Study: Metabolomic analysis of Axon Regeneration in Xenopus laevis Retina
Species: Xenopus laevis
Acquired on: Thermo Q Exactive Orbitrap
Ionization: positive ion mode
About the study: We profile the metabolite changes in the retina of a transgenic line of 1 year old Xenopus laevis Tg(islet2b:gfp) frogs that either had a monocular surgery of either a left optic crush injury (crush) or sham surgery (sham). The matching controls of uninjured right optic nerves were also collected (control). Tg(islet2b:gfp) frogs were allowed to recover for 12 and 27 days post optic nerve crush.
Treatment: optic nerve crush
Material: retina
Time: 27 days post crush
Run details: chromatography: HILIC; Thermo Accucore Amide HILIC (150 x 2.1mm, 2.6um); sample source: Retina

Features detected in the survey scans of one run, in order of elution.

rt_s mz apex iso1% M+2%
62 526.430 1.7e5 - -
62 638.401 1.7e5 - -
62 380.176 1.7e5 - -
62 138.091 1.7e5 - -
62 295.087 1.6e5 - -
62 403.192 1.6e5 - -
62 457.132 1.6e5 - -
62 394.323 1.6e5 - -
62 830.500 1.6e5 - -
62 417.208 1.6e5 - -
62 85.076 1.6e5 - -
62 283.174 1.6e5 - -
62 336.310 1.6e5 - -
62 605.444 1.6e5 - -
62 608.383 1.6e5 - -
62 373.219 1.5e5 - -
62 380.336 1.5e5 - -
62 550.627 1.5e5 - -
62 276.268 1.5e5 - -
62 648.466 1.5e5 - -
62 536.364 1.5e5 - -
62 183.162 1.5e5 - -
62 340.257 1.4e5 - -
62 546.399 1.4e5 - -
62 376.356 1.4e5 - -
62 129.102 1.4e5 - -
68 298.310 2.5e6 - -
68 83.061 2.1e6 4 -
68 324.150 1.4e6 22 -
68 360.361 1.1e6 27 -
68 300.325 8.7e5 19 -
68 286.337 6.8e5 - -
68 328.232 6.7e5 - -
68 284.206 6.0e5 16 -
68 337.145 4.9e5 - -
68 87.092 4.0e5 - -
68 240.180 4.0e5 13 -
68 472.362 3.9e5 - -
68 203.175 3.8e5 - -
68 506.323 3.0e5 25 43
68 318.278 2.9e5 - -
68 336.273 2.8e5 - -
68 296.242 2.7e5 12 -
68 342.336 2.6e5 - -
68 144.982 2.3e5 - -
68 81.045 2.3e5 - -
68 348.325 2.1e5 - -
68 365.156 2.0e5 - -
68 550.349 2.0e5 35 -
68 119.118 2.0e5 - -
68 489.360 1.9e5 - -
68 312.289 1.9e5 - -
68 428.336 1.8e5 - -
68 270.278 1.8e5 - -
68 251.185 1.7e5 - -
68 338.260 1.6e5 - -
68 564.357 1.6e5 - -
68 100.112 1.5e5 - -
68 462.297 1.5e5 30 -
68 277.104 1.5e5 - -
69 88.112 2.5e6 5 -
69 146.117 2.0e6 7 -
69 105.111 1.6e6 4 -
69 167.154 1.3e6 - -
69 79.990 7.2e5 - -
69 118.123 5.0e5 - -
69 132.102 3.2e5 - -
69 69.045 3.1e5 - -
69 95.061 2.5e5 - -
69 155.144 1.9e5 - -
69 597.338 1.6e5 - -
69 116.107 1.6e5 - -
77 146.117 2.0e6 7 -
77 113.107 1.6e6 - -
77 217.104 4.8e5 - -
77 139.123 4.5e5 9 -
77 132.102 4.2e5 - -
77 87.100 4.1e5 - -
77 284.324 3.4e5 - -
77 203.175 3.0e5 - -
77 141.138 2.9e5 - -
77 118.086 2.7e5 - -
77 132.003 2.4e5 - -
77 155.144 2.0e5 - -
77 256.263 2.0e5 - -
77 69.045 2.0e5 - -
77 81.045 1.9e5 - -
77 116.107 1.9e5 - -
77 285.327 1.8e5 - -
77 144.982 1.8e5 - -
77 389.256 1.7e5 - -
77 215.125 1.7e5 - -
77 208.118 1.5e5 - -
77 270.278 1.5e5 - -
77 212.149 1.5e5 - -
77 103.095 1.4e5 - -
77 119.118 1.4e5 - -
79 280.096 4.5e5 - -
79 325.154 1.8e5 - -
83 88.112 1.7e6 5 -
